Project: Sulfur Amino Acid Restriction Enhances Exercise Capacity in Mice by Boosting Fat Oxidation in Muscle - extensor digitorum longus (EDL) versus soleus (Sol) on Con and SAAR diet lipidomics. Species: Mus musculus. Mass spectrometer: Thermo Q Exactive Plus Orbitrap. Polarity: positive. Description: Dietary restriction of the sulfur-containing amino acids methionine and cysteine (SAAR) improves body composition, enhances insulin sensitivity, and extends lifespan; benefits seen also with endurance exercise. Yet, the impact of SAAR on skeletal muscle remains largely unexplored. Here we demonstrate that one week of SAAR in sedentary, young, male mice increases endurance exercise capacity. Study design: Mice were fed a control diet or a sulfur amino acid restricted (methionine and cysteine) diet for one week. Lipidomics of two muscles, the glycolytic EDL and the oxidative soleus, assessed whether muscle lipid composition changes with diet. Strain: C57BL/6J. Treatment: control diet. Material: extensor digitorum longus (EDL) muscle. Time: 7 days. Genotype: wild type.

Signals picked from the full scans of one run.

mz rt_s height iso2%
388.306 459 3.7e5 -
382.331 459 3.7e5 -
303.159 459 3.3e5 -
334.238 459 3.1e5 -
433.292 459 2.8e5 -
371.327 460 2.4e6 -
298.347 460 1.4e6 -
436.379 460 5.1e5 -
268.264 460 4.2e5 -
388.212 462 1.7e6 -
440.358 462 1.6e6 -
498.400 462 1.1e6 44
416.243 462 1.0e6 -
343.154 462 9.1e5 -
810.558 462 9.0e5 -
707.283 462 8.5e5 -
468.309 462 6.7e5 -
496.400 462 4.6e5 -
311.201 462 4.3e5 -
381.110 462 4.3e5 -
674.505 462 3.7e5 -
540.426 462 3.6e5 -
430.259 462 3.0e5 -
386.326 463 1.6e6 -
532.385 463 1.4e6 -
319.263 463 7.5e5 -
257.190 463 7.1e5 -
526.411 463 5.1e5 -
766.531 464 1.3e6 -
270.315 464 4.8e5 -
279.174 464 3.9e5 -
299.141 464 3.6e5 -
376.321 464 3.2e5 -
327.196 464 3.1e5 -
360.217 466 1.4e6 -
360.238 466 7.2e5 -
336.253 466 6.9e5 -
630.479 466 4.2e5 -
586.432 466 3.3e5 -
570.437 466 3.2e5 -
584.452 466 2.8e5 -
722.505 467 1.9e6 -
352.248 467 1.7e6 -
369.204 467 1.6e6 -
488.358 467 1.3e6 20
384.347 467 1.1e6 -
396.332 467 9.8e5 -
546.285 467 7.6e5 -
343.190 467 6.5e5 -
531.272 467 6.2e5 -
290.219 467 5.9e5 -
402.358 467 5.4e5 -
250.188 467 5.2e5 -
673.408 467 4.5e5 -
864.626 467 3.9e5 -
359.159 467 3.8e5 -
327.289 467 3.6e5 -
674.412 467 3.4e5 -
405.298 467 3.3e5 -
379.305 467 3.2e5 -
614.354 467 3.1e5 -
311.186 467 2.9e5 -
327.253 467 2.6e5 -
497.318 469 2.0e6 33
341.352 469 1.4e6 -
361.271 469 1.2e6 -
341.208 469 1.1e6 -
414.300 469 1.1e6 -
363.207 469 8.2e5 -
604.385 469 7.0e5 -
407.315 469 6.1e5 -
586.453 469 5.6e5 -
383.315 469 5.5e5 -
296.222 469 5.1e5 -
375.253 469 4.7e5 -
398.362 469 4.5e5 -
360.253 469 4.1e5 -
430.353 469 4.0e5 -
381.384 469 4.0e5 -
470.326 469 3.8e5 -
308.152 469 3.7e5 -
493.314 469 3.6e5 -
554.442 469 3.3e5 -
401.287 469 3.0e5 -
356.316 469 2.9e5 -
435.309 469 2.9e5 -
325.213 469 2.6e5 -
364.285 469 2.5e5 -
678.479 470 2.5e6 -
412.378 470 2.3e6 -
438.394 470 1.4e6 -
426.394 470 1.3e6 -
309.160 470 1.3e6 -
293.208 470 1.1e6 -
440.410 470 5.9e5 -
359.258 470 5.4e5 -
303.268 470 4.9e5 -
820.599 470 4.4e5 -
372.347 470 4.3e5 -
518.324 470 3.4e5 -
453.357 470 3.4e5 -
397.214 470 3.1e5 -
253.252 470 3.0e5 -
475.339 470 2.9e5 -
435.347 470 2.9e5 -
416.316 470 2.8e5 -
270.193 470 2.7e5 -
354.336 470 2.7e5 -
556.442 471 1.7e6 -
275.201 471 1.1e6 -
251.154 471 3.6e5 -
449.287 471 3.5e5 -
540.447 471 2.7e5 -
486.356 473 1.7e6 -
444.332 473 1.1e6 -
335.279 473 7.8e5 -
251.179 473 7.4e5 -
498.356 473 7.1e5 -
500.371 473 6.8e5 -
542.427 473 6.7e5 -
421.233 473 6.1e5 -
359.211 473 5.8e5 -
516.366 473 4.3e5 -
351.193 473 4.2e5 -
352.306 473 3.5e5 -
357.261 473 3.0e5 -
452.394 473 2.6e5 -
374.232 473 2.6e5 -
412.342 474 1.8e6 -
512.301 474 1.6e6 -
374.290 474 1.2e6 -
348.238 474 8.8e5 -
776.573 474 8.3e5 -
360.362 474 6.5e5 -
334.191 474 6.2e5 -
517.256 474 3.7e5 -
406.280 475 2.1e6 -
448.327 475 1.2e6 -
695.340 475 1.2e6 -
743.419 475 1.1e6 -
273.185 475 7.7e5 -
271.227 475 7.0e5 -
378.248 475 5.9e5 -
399.178 475 5.7e5 -
420.296 475 4.2e5 -
738.443 475 3.5e5 -
462.342 475 2.9e5 -
305.283 475 2.9e5 -
494.420 475 2.7e5 -
732.547 477 1.6e6 -
647.262 477 1.5e6 -
313.274 477 1.4e6 -
316.284 477 1.4e6 -
259.169 477 1.2e6 -
409.331 477 1.2e6 -
423.347 477 8.8e5 -
468.405 477 8.1e5 -
351.099 477 7.8e5 -
400.306 477 7.8e5 -
380.258 477 6.3e5 -
333.242 477 5.7e5 -
411.346 477 5.3e5 -
369.300 477 4.7e5 -
327.159 477 4.1e5 -
421.331 477 4.0e5 -
405.261 477 3.7e5 -
386.232 477 3.2e5 -
346.238 477 2.7e5 -
508.436 477 2.6e5 -
499.403 477 2.6e5 -
687.444 478 1.5e6 -
395.316 478 6.5e5 -
967.522 478 5.0e5 -
642.342 478 4.8e5 -
291.253 478 3.7e5 -
708.407 478 3.6e5 -
613.277 478 3.0e5 -
355.321 478 2.8e5 -
688.520 480 2.3e6 -
496.436 480 9.7e5 -
482.324 480 5.6e5 -
458.384 480 4.4e5 -
383.279 480 3.4e5 -
301.141 481 1.9e6 -
454.374 481 1.0e6 -
365.305 481 9.2e5 -
605.381 481 8.0e5 -
343.203 481 7.6e5 -
341.268 481 7.1e5 -
354.264 481 6.4e5 -
468.368 481 6.2e5 -
318.206 481 5.6e5 -
419.313 481 5.5e5 -
400.599 481 5.1e5 -
590.322 481 4.8e5 -
950.524 481 4.6e5 -
514.411 481 4.4e5 -
470.420 481 4.3e5 -
279.159 481 3.2e5 -
368.352 481 2.9e5 -
